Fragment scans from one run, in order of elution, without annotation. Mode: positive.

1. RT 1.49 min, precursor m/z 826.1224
m/z (Th)	height
188.0706	33
189.0735	5
203.0525	11
205.0964	13
249.0613	3
622.0290	100
623.0329	15
644.0058	4

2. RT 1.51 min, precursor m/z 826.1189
m/z (Th)	height
188.0707	29
189.0732	5
203.0537	15
205.0978	16
206.1008	3
622.0283	100
623.0331	19
644.0104	4

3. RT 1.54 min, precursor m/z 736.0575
m/z (Th)	height
115.0359	14
131.0011	24
381.6947	5
622.0381	25
623.0312	5
644.0082	100
645.0136	16

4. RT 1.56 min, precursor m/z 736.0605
m/z (Th)	height
115.0361	19
131.0003	9
377.0143	3
622.0271	28
623.0242	4
644.0107	100
644.0907	4
645.0101	14

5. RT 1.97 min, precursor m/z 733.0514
m/z (Th)	height
115.0356	8
131.0020	21
149.0116	4
365.1000	5
377.0186	8
622.0276	32
644.0095	100
645.0096	15

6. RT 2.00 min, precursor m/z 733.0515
m/z (Th)	height
115.0363	17
131.0013	33
135.0011	9
149.0125	6
377.0198	13
602.0217	7
622.0259	33
623.0489	5
644.0100	100

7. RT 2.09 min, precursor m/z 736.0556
m/z (Th)	height
115.0355	14
131.0009	12
377.0151	11
622.0300	24
623.0386	4
644.0103	100
645.0104	12
646.0441	3

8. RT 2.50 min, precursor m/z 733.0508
m/z (Th)	height
90.9747	4
115.0354	12
131.0024	13
149.0103	8
377.0167	14
622.0289	37
644.0089	100
645.0111	21

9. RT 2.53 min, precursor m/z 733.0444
m/z (Th)	height
115.0358	6
131.0017	15
149.0098	3
377.0168	16
602.0168	4
622.0291	24
623.0306	9
644.0099	100
645.0043	13

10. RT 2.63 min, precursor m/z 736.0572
m/z (Th)	height
115.0357	11
131.0008	10
132.0053	3
149.0107	4
377.0211	11
622.0253	27
644.0091	100
645.0125	9

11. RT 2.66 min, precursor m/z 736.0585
m/z (Th)	height
115.0363	17
131.0009	14
135.0016	5
149.0123	12
377.0194	13
602.0097	6
622.0294	39
644.0102	100
645.0135	14

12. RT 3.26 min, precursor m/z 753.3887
m/z (Th)	height
101.0697	1
112.0896	2
157.1088	2
158.0900	2
175.1223	2
183.1491	5
210.0980	1
211.1474	2
271.1736	3
325.2236	2
368.2313	13
369.1414	6
369.2283	4
371.1487	2
385.2568	3
466.1975	2
496.2941	2
513.3144	3
514.3195	1
753.3908	100

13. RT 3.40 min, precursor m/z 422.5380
m/z (Th)	height
112.9899	24
116.0721	16
131.0013	100
149.0114	32
167.0240	17
289.2075	14
351.9563	20
365.1067	11
393.9706	11

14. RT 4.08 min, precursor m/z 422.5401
m/z (Th)	height
98.9765	18
131.0015	100
149.0108	39
167.0221	12
207.0625	19
365.1073	20
393.9669	14

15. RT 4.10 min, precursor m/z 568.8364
m/z (Th)	height
70.0656	15
84.0823	3
115.0881	5
116.0743	4
129.1016	7
169.1328	5
183.1472	10
197.1295	4
198.1216	7
213.0878	27
226.1189	26
230.1131	100
231.1163	11
244.1306	4
273.0738	3
329.1806	4
339.2028	16
340.2094	4
433.2023	4
438.2701	4
455.2799	3
468.2450	34
469.2537	12
552.3714	4
553.3333	8
554.3192	4

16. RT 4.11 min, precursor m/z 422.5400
m/z (Th)	height
86.0966	11
98.9763	11
129.1012	11
131.0007	100
149.0137	51
203.0489	16
365.1080	13
393.9752	11

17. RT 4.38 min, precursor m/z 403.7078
m/z (Th)	height
70.0655	27
72.0809	4
103.0545	5
116.0692	4
120.0799	100
121.0840	10
126.0546	4
141.1007	25
142.1019	4
143.1169	5
169.0966	11
171.1146	4
174.1306	7
181.0962	6
217.1332	29
218.1384	11
219.1496	41
220.1544	10
222.1232	5
223.1313	4
227.1021	12
245.1136	31
246.1262	6
247.1424	26
300.1698	6
301.1705	4
318.1870	4
321.1955	7

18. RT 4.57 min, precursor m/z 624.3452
m/z (Th)	height
477.9886	4
540.0062	11
558.0167	4
622.0288	100

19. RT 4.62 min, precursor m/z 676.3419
m/z (Th)	height
70.0665	9
99.0900	4
104.0527	17
106.0489	3
120.0804	12
166.0858	16
169.1315	7
173.1127	4
181.0973	9
188.1041	4
201.1049	9
209.0949	6
213.1247	6
217.1333	16
226.1550	18
227.1593	4
229.1002	14
245.1280	12
263.1388	100
264.1424	9
326.1676	7
328.1652	6
358.1591	7
371.2015	5
376.1709	19
377.1700	9
389.2193	7
392.1860	4
480.7639	4
516.2820	4
545.2737	4
584.3159	4
588.2982	4
601.3079	5
633.3389	4
676.3492	5

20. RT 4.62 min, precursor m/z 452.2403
m/z (Th)	height
86.0985	6
104.1061	25
125.0000	8
131.0025	5
136.0739	5
166.0602	7
184.0730	100
185.0768	7
430.2577	6
434.2329	7
452.2441	23

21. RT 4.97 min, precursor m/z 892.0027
m/z (Th)	height
119.0494	7
135.0016	8
136.0757	79
169.1323	21
181.0967	44
183.1466	9
197.1279	19
198.1307	8
211.1429	26
258.1070	25
275.1030	28
280.1671	9
292.1285	100
293.1339	27
310.2148	15
326.1714	9
342.2378	47
343.2411	7
367.2371	11
404.1485	16
421.1727	53
422.1747	16
439.2496	9
489.2299	9
518.2270	9
615.8735	7
617.2932	12
618.2959	8
643.3765	7
681.4157	27
681.9265	14
730.3783	17
788.4031	7
799.4783	12
825.9498	8
892.0009	58

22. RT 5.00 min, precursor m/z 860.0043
m/z (Th)	height
167.0803	18
169.1340	100
195.0765	15
197.1275	40
211.1450	24
212.1038	35
213.0867	20
230.1137	65
231.1697	45
240.0986	34
241.0813	14
258.1091	55
259.1151	13
283.0193	14
310.2096	24
324.2251	26
338.1372	22
355.1627	16
436.2167	25
437.2069	22
441.3024	29
442.3087	18
510.8020	19
559.3304	18
567.3094	15
615.8721	13
616.3689	20
672.4081	14
730.9526	42
731.4532	29
731.9536	19
850.4966	24
850.9970	26
851.4904	13
852.0043	13
860.0031	53

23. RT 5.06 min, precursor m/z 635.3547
m/z (Th)	height
70.0663	6
86.0935	3
119.0488	5
136.0757	100
137.0790	13
147.0428	6
164.0689	3
169.1355	5
181.0975	34
182.1008	6
183.1469	5
197.1259	4
199.1080	5
202.0835	8
211.1441	6
230.1149	4
231.1690	5
258.0755	6
258.1065	5
275.1006	8
292.1306	22
293.1320	6
415.1578	3
421.1693	4
488.2538	4
613.3588	5
613.8716	4

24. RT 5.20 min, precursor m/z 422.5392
m/z (Th)	height
112.9900	8
131.0014	100
135.0029	9
149.0119	19
167.0170	8
377.0085	8

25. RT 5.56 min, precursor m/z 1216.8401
m/z (Th)	height
120.0806	13
171.1500	6
203.1026	12
217.1346	3
247.1422	5
261.1220	4
300.1568	100
301.1576	13
608.2299	3
1183.1418	3
1216.8479	5

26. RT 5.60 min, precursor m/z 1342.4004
m/z (Th)	height
197.1300	7
199.1080	15
201.1197	7
227.1030	35
249.1257	9
296.1953	10
300.1917	14
308.1986	10
326.1720	37
327.1721	11
340.1586	13
342.1836	8
391.2414	7
395.2646	10
409.2500	12
453.2463	14
454.2403	8
455.2631	15
463.2568	10
472.2932	10
475.2212	100
476.2263	17
519.2874	11
537.2963	8
583.3259	72
584.3268	23
638.3529	17
707.3700	9
708.3912	9
865.4599	8
908.4884	9
1032.6099	23
1033.6174	20
1057.5380	48
1058.5406	25
1059.5457	10

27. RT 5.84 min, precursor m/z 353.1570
m/z (Th)	height
131.0006	10
185.1269	5
276.4856	7
353.1562	100

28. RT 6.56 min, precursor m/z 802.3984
m/z (Th)	height
122.0573	5
134.0584	4
140.0716	11
152.0700	17
170.0808	4
184.0730	12
188.0909	7
220.0342	9
294.0747	8
337.2732	80
338.2744	16
350.1462	4
478.2843	5
538.2951	23
539.2971	9
556.3032	100
557.3049	24
558.3004	4
558.3376	3
586.3129	17
587.3177	7
604.3256	7
605.3177	4
747.4976	4
766.3752	8
767.3900	4

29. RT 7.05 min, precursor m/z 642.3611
m/z (Th)	height
104.1072	4
122.0590	12
140.0701	13
152.0697	15
170.0823	9
188.0917	46
189.0947	9
206.1025	10
220.0348	6
223.0961	3
286.9834	7
294.0721	4
337.2645	4
339.2886	100
340.2919	22
341.2930	6
352.1934	4
463.2182	5
489.1457	8
505.3520	5
540.3065	13
541.3115	5
558.3161	25
559.3173	6
588.3358	4
589.3491	4
606.3467	7

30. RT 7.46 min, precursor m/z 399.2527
m/z (Th)	height
86.0970	9
95.0892	8
115.9590	14
130.9999	7
163.0161	7
283.2635	100
284.2677	10
295.1934	5
313.2061	7
319.1950	31
320.2013	6
321.2089	6
337.2033	25
339.2154	11

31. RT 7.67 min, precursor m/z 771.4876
m/z (Th)	height
184.0729	9
195.0038	2
196.0705	1
597.4890	1
599.5021	7
600.4964	1
601.5081	1
629.5552	1
769.5004	1
771.4863	100

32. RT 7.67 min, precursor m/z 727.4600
m/z (Th)	height
156.1106	1
171.0613	1
184.0722	4
287.1523	1
467.3661	1
468.3763	1
727.4603	100

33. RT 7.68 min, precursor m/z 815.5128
m/z (Th)	height
98.9854	2
184.0727	53
185.0774	3
337.2740	3
488.2767	2
546.3542	7
806.5601	2
815.5116	100

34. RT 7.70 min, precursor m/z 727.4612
m/z (Th)	height
184.0725	9
487.2769	1
541.3499	1
727.4590	100

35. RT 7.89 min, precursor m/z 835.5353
m/z (Th)	height
109.1019	5
184.0724	31
239.2358	5
245.2274	3
263.2349	8
313.2741	5
575.5041	100
576.5055	43
577.5148	22
578.5186	7
780.5541	6

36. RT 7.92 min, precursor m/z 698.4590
m/z (Th)	height
184.0737	100
185.0768	4
222.0871	3
439.3405	23
440.3416	4
575.4968	5
599.5030	6
601.5130	3
664.4542	7
665.4496	5
696.4717	4
698.4552	9

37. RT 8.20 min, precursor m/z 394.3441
m/z (Th)	height
114.0674	7
152.0808	6
252.2649	4
291.2764	9
292.2812	5
321.2380	4
334.3152	8
352.3613	5
360.3082	3
362.3173	100
363.3201	21
364.3195	4
394.3426	24

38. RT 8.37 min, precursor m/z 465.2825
m/z (Th)	height
73.0507	6
135.0046	6
149.0435	15
184.0754	12
207.0336	55
208.0328	6
223.0638	75
224.0640	16
225.0442	71
226.0413	18
227.0463	12
265.0215	15
267.0033	6
281.0508	79
282.0484	8
283.0391	16
285.0043	7
286.0110	7
297.0836	9
299.0627	100
300.0616	33
301.0569	26
321.2382	30
322.2443	6
355.0756	8
356.0682	11
393.2676	18
394.2644	8
465.2816	57

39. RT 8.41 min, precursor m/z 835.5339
m/z (Th)	height
146.9808	3
184.0728	34
239.2392	4
263.2387	4
313.2722	5
337.2771	4
575.5045	100
576.5080	41
577.5176	20
578.5241	5
597.4886	3
721.4814	3
780.5507	7
781.5566	4

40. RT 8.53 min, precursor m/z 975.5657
m/z (Th)	height
146.9811	7
184.0721	9
353.2698	19
354.2613	4
644.0085	10
681.3503	3
747.4775	3
780.5510	14
783.5724	3
806.5651	5
975.5610	100

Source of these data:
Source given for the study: food metagenome
Instrument: maXis
Preparation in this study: Ethanol extraction; C18 reversed-phase UPLC with Bruker maXis Impact QTOF mass spectrometry.
Method: C18 RP-UPLC, Bruker maXis Impact QTOF
Material: food
Extract: ethanol
Title: ONR - Human Diet - QTOF
